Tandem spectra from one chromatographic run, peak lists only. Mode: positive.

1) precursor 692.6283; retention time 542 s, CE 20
m/z	121.1055	123.1177	133.0996	135.1047	135.1191	137.1268	147.1154	148.1256	149.1346	161.1295	163.1429	175.1414	187.1440	189.1634	203.1926	217.1113	243.2111	257.2262	297.2474	299.2800	301.2788	341.3264	395.3646	396.3575	397.3836	398.3706	399.3738	576.5269
rel_int	5	7	4	4	12	10	23	9	6	7	4	4	6	7	4	4	13	9	12	8	27	6	28	13	100	30	10	4

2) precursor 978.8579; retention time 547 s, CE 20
m/z	107.0893	109.0993	121.1002	123.1140	123.1191	135.0818	135.1233	137.1279	149.1301	149.1351	151.0780	153.0926	161.1286	163.1507	177.1644	191.1792	209.1928	211.2054	217.1879	217.1996	219.1330	229.1951	231.2097	339.2994	361.2322	361.2587	361.2758	978.8566
rel_int	7	22	18	34	14	25	11	7	24	13	16	100	10	16	21	19	41	9	27	10	18	7	14	7	8	19	34	79

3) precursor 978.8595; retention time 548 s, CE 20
m/z	109.1003	111.1197	121.1024	123.1195	135.0824	135.1174	137.1354	149.1375	151.0761	153.0930	154.0979	155.0007	161.1335	163.1446	163.1514	175.1458	177.0956	187.0929	189.1614	191.1075	191.1805	203.1806	209.1897	215.1779	361.2546	361.2754	961.7994	978.8661
rel_int	25	6	23	21	32	24	15	20	18	100	20	13	7	11	7	15	8	9	9	10	21	13	36	6	12	55	9	71

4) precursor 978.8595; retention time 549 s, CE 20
m/z	109.0981	109.1033	121.1040	123.1143	123.1200	135.0719	135.0826	135.1224	136.0849	137.1340	147.0822	149.1310	153.0910	154.0966	163.1478	175.1479	176.1137	177.1680	191.1831	192.1809	205.1185	209.1881	210.1944	217.1936	239.1759	361.2790	401.3085	978.8578
rel_int	6	11	16	10	10	8	35	6	8	10	6	16	100	11	10	6	6	9	23	12	6	33	11	9	22	32	9	82

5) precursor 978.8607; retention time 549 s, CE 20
m/z	109.1029	121.1038	123.1200	135.0817	135.1197	137.1322	149.1346	153.0924	161.1352	163.1507	173.1314	177.0932	177.1604	189.1647	191.1774	191.1861	192.1834	203.1778	205.1242	209.1895	211.2100	273.2552	361.2668	361.2807	362.2723	441.3541	871.5411	978.8666
rel_int	28	22	18	43	19	15	25	100	8	10	12	10	17	8	21	21	8	17	11	39	8	10	19	29	15	8	12	57

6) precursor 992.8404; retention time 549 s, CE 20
m/z	109.0994	121.1024	123.1161	133.1026	135.1183	149.1331	151.0729	151.0814	161.1381	177.1602	187.1508	189.0935	191.1069	201.1673	203.1774	217.1887	227.1793	229.1183	246.2319	255.2142	257.1609	257.2147	381.3536	567.4086	595.5177	747.5869	747.6164	748.5940
rel_int	56	19	38	25	27	69	66	63	19	39	31	15	16	18	15	21	20	26	16	21	17	22	100	16	32	44	43	37

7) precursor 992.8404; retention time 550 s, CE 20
m/z	109.1033	119.0879	121.1027	123.1152	135.1196	145.1029	147.1170	149.1333	151.0649	151.0768	159.1201	161.1356	163.1489	175.1486	177.0957	177.1646	191.1061	191.1868	203.1081	203.1820	217.1266	257.2249	257.2483	271.2402	381.3544	747.6063	747.6287	748.6141
rel_int	27	21	20	14	63	14	26	31	23	100	15	35	22	26	15	25	19	39	19	20	15	13	16	15	13	43	13	24

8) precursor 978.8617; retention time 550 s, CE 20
m/z	109.1016	121.1031	123.1147	123.1245	135.0818	135.1190	137.1340	147.1136	149.1362	153.0921	154.0947	161.1370	163.1497	177.0853	177.1661	191.1741	191.1811	209.1878	210.1932	217.1996	219.1404	231.2120	361.2731	361.2925	362.2815	362.3098	430.2821	978.8680
rel_int	19	11	13	8	27	12	15	7	39	100	10	9	19	7	21	7	19	21	7	15	7	10	23	7	8	10	14	84

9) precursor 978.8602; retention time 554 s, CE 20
m/z	109.1058	110.1109	121.1006	123.1103	123.1209	135.0739	135.1238	137.1352	138.1299	149.1252	149.1359	151.1500	153.0908	161.1396	177.1667	189.1616	191.1720	205.1168	205.1934	209.1892	217.1949	245.2359	342.3101	361.2614	361.2774	362.2847	962.8412	978.8508
rel_int	21	11	13	21	8	36	13	15	9	10	14	11	100	9	14	14	15	8	9	36	12	10	15	15	31	11	21	74

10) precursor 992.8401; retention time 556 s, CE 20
m/z	107.0878	109.0989	121.1041	123.1169	135.1212	137.1307	144.0894	145.1041	147.1204	149.1344	151.0765	161.1348	163.1518	175.1513	177.1661	189.1613	191.1818	201.1680	203.1812	204.1705	215.1624	229.2013	255.2040	283.2318	747.6089	748.6077	748.6571	992.8426
rel_int	15	16	15	17	15	19	14	12	19	31	100	21	18	12	14	17	9	9	14	13	16	13	15	13	45	17	11	10

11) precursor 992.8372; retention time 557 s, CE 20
m/z	107.0901	109.1035	121.1005	123.1189	133.1028	135.1189	137.1317	147.1173	149.1345	151.0772	161.1279	163.1460	163.1539	173.1337	175.1456	177.1639	185.1307	187.1470	189.1568	191.1065	201.1706	203.1842	215.1841	229.1149	229.1268	243.2149	747.6013	748.6023
rel_int	13	29	13	22	15	18	18	19	25	100	17	20	14	9	12	14	8	11	12	13	10	18	9	9	21	8	54	29

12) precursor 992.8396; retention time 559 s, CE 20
m/z	107.0827	109.1023	123.1204	135.1192	137.1339	145.0999	147.1147	149.1339	151.0755	151.1499	161.1340	165.1664	173.1383	175.1475	189.1646	191.1097	203.1848	215.1775	229.1221	229.1319	297.1662	327.2937	474.3380	623.4868	747.5729	747.6059	748.5917	748.6307
rel_int	13	26	18	24	26	13	16	20	100	12	27	18	24	29	34	16	16	12	50	17	15	19	13	12	20	68	29	19

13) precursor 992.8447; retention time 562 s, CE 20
m/z	109.0999	121.0991	122.1038	135.1143	137.1273	147.1152	149.1312	151.0739	151.0812	161.1387	173.1298	187.1454	189.1610	191.1794	199.1571	205.1922	215.1777	219.1367	229.1248	245.1469	286.2669	297.2695	338.2162	396.3000	528.4029	623.4968	747.6414	748.6105
rel_int	12	12	37	25	32	63	22	39	50	30	17	15	13	17	12	12	36	39	52	12	22	14	13	13	22	13	100	12

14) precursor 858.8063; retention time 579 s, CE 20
m/z	105.0724	107.0871	109.1022	119.0848	121.1018	123.1113	133.1076	135.1162	137.1306	147.1181	149.1212	149.1336	159.1192	163.1504	175.1462	177.1609	189.1630	191.1745	191.1839	203.1661	203.1856	217.1878	220.2060	257.2312	285.2565	613.5519	613.5803	630.6032
rel_int	24	25	82	16	45	100	16	60	41	33	13	69	16	32	21	21	48	20	14	13	27	27	24	15	13	17	21	14

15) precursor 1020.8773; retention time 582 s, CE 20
m/z	109.1022	119.0889	121.0997	135.1121	145.0952	151.0775	159.1190	161.1324	163.1503	173.1220	177.1587	177.1700	189.1673	191.1064	203.1084	214.1681	215.1861	231.1943	231.2064	257.1595	271.2397	285.1841	405.2845	571.4720	595.4200	747.6200	748.5827	748.6468
rel_int	46	28	17	47	16	100	21	51	30	16	13	31	12	26	15	13	19	28	18	13	28	13	28	66	15	53	50	13

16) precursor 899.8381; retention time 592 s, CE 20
m/z	105.0692	107.0878	108.0928	109.0890	109.1026	119.0852	121.0991	135.1198	137.1291	147.1162	148.1215	149.1230	150.1388	160.1287	163.1466	175.1528	177.1709	189.1650	201.1633	203.1837	231.2190	244.2067	246.2215	255.2136	396.3615	409.3944	682.6406	698.6303
rel_int	13	20	7	6	36	8	33	20	15	11	6	100	9	7	26	17	10	21	9	21	7	6	10	14	51	7	13	13

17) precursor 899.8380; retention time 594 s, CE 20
m/z	109.0940	109.1024	121.0994	123.1197	124.1263	135.1152	137.1340	145.1021	147.1137	149.1226	149.1391	157.1010	159.1228	161.1344	163.1466	164.1556	173.1366	177.1619	189.1628	203.1666	217.1850	217.2029	239.1851	365.2963	489.4538	681.6423	682.6310	701.6694
rel_int	14	48	35	60	16	16	46	27	16	100	31	23	41	29	53	15	24	22	36	51	16	32	14	19	19	14	21	15

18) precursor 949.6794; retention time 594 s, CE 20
m/z	654.4233	719.4707	720.4109	720.4752	721.2749	721.4726	722.4583	722.4899	722.6700	723.4774	723.5667	725.7996	894.8978	933.2739	947.6792	949.6829
rel_int	1	50	1	23	1	100	28	19	1	5	1	2	1	2	21	49

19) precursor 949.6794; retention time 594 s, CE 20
m/z	175.9790	244.0413	246.0352	378.1604	380.1417	394.1185	480.3993	603.5406	651.3989	707.6172	719.4642	720.3962	720.4701	721.3710	721.4708	722.4678	723.4399	723.5005	724.4490	724.4882	931.0133	947.6794	949.6745
rel_int	1	3	2	1	1	1	1	1	1	2	47	1	51	2	100	42	3	3	4	1	2	24	72

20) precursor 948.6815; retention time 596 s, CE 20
m/z	106.0901	246.0386	335.1203	472.2592	493.4801	553.6954	574.9694	582.6383	583.3388	619.8420	701.9508	719.3444	719.4633	719.9225	720.4700	721.3077	721.3693	721.4664	722.4680	723.4594	864.7639	871.6628	948.6827
rel_int	1	3	1	2	1	3	3	1	3	1	1	1	90	9	66	2	5	100	54	3	1	1	51

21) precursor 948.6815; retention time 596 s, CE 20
m/z	242.0266	244.0358	467.8802	538.6186	653.4116	654.4132	654.4468	712.3589	719.2392	719.3974	719.4711	719.6022	719.7789	720.3729	720.4463	720.4813	721.3715	721.4637	721.6009	722.1453	722.4581	722.4984	722.6451	723.4488	723.4767	872.4937	930.7724	948.6908
rel_int	2	4	1	2	2	1	1	1	2	8	90	3	2	2	10	36	1	100	2	1	41	11	1	3	2	2	5	40

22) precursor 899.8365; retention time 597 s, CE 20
m/z	105.0685	109.1053	110.1028	119.8504	121.0988	123.1232	135.1116	135.1227	137.1347	147.1178	149.1372	157.1025	163.1476	173.1343	189.1638	191.1856	213.1674	217.1944	272.2413	273.2550	327.2944	535.2138	569.5089	585.5300	599.5425	602.5297	603.5267	681.6388
rel_int	41	24	21	42	20	27	40	58	66	35	100	21	64	21	49	34	23	22	22	44	63	20	26	32	97	21	60	66

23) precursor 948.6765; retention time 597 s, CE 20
m/z	244.0421	335.1100	494.5015	520.2988	585.3362	594.8349	653.3737	687.6198	719.4611	719.5006	720.2363	720.2968	720.4750	721.3323	721.4634	722.4599	722.5020	722.5809	723.4874	723.5557	723.6316	944.1572	948.6832
rel_int	1	1	1	1	3	7	2	2	100	18	1	1	47	2	87	26	16	5	30	1	3	1	49

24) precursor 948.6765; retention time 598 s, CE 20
m/z	107.0862	243.0241	246.0323	281.1381	311.0832	485.8123	507.2601	555.2189	575.6288	617.9712	651.4193	652.4344	719.3357	719.4489	719.4765	720.4218	720.4694	720.5184	721.3482	721.3895	721.4625	721.5428	722.4098	722.4644	722.4877	723.4775	878.7612	948.6672
rel_int	2	1	2	1	9	1	2	2	2	1	3	8	2	46	77	5	61	3	1	2	100	2	2	21	36	2	2	70

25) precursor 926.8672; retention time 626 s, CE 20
m/z	107.0848	109.1001	119.0866	121.1039	123.1145	133.1110	135.1052	135.1190	137.1312	147.1231	149.1337	161.1344	162.1420	163.1543	177.1708	189.1681	191.1850	205.1964	215.1860	231.2112	245.2318	259.2494	260.2440	271.2368	297.2518	353.3151	682.6260	926.8651
rel_int	37	55	15	100	36	18	16	48	31	19	87	51	16	21	19	53	45	21	15	38	18	13	14	13	15	21	22	21

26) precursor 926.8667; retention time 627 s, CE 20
m/z	107.0909	109.0992	110.1012	119.0744	121.1001	123.1149	125.1317	135.1248	136.1201	147.1194	149.1338	163.1526	165.1536	175.1463	177.1689	189.1543	191.1757	203.1829	215.1767	217.1946	217.2033	245.2325	271.2505	285.2638	325.3037	335.8448	681.6559	682.6277
rel_int	77	73	17	17	51	28	20	18	25	100	37	49	16	16	22	29	46	32	48	52	24	24	22	29	17	18	37	34

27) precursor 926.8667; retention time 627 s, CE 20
m/z	105.0752	107.0862	109.0960	109.1055	110.1033	119.0902	121.1027	122.1016	123.1180	135.1154	137.1339	147.1153	149.1336	159.1191	163.1420	163.1531	179.1792	189.1592	189.1752	191.1857	203.1792	218.1954	219.2187	253.1888	257.2263	463.4426	681.6398	909.8885
rel_int	22	30	82	35	28	23	73	39	18	35	61	33	100	23	43	51	23	38	41	22	40	19	19	18	23	17	29	22

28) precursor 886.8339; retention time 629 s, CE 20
m/z	107.0838	107.0938	109.1021	119.0922	123.1155	133.1064	135.1186	136.1212	149.1254	149.1346	151.1469	161.1319	163.1471	175.1466	189.1562	189.1683	191.1861	201.1606	203.1768	217.1917	217.2050	229.2007	271.2323	271.2491	351.3023	558.5287	613.5521	630.5948
rel_int	26	19	100	20	22	24	95	18	19	39	26	31	45	49	28	22	24	24	35	31	19	32	18	33	23	21	39	26

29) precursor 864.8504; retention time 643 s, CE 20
m/z	107.0862	109.1029	111.1199	119.0844	121.1020	123.1152	133.1021	135.1194	139.1457	140.1532	147.1191	149.1316	149.1381	150.1297	151.1453	159.1162	161.1235	163.1497	177.1600	189.1656	191.1785	217.1935	231.2122	415.4250	619.6128	620.6124	636.6339	864.8409
rel_int	35	100	26	14	68	52	16	34	16	15	20	64	23	17	26	17	15	39	30	69	20	27	12	19	93	39	19	44

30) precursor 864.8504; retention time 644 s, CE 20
m/z	109.0973	109.1054	111.1152	119.0845	121.1041	123.1181	125.1347	135.1183	149.1313	161.1345	162.1456	163.1514	189.1583	189.1711	190.1684	191.1750	203.1781	215.1862	245.2196	246.2485	347.3679	360.3624	387.3845	619.6246	620.5995	620.6235	621.6132	637.6530
rel_int	19	86	28	12	82	25	13	20	70	43	12	36	24	16	14	76	26	12	19	17	12	19	19	100	16	42	12	11

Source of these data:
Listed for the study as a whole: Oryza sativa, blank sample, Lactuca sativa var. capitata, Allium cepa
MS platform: Waters Xevo G2 Q-Tof
This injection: growth med: soil (promix and vermiculite); organism: Allium fistulosum; tissue: leaf, stem; cultivar: White star
Project: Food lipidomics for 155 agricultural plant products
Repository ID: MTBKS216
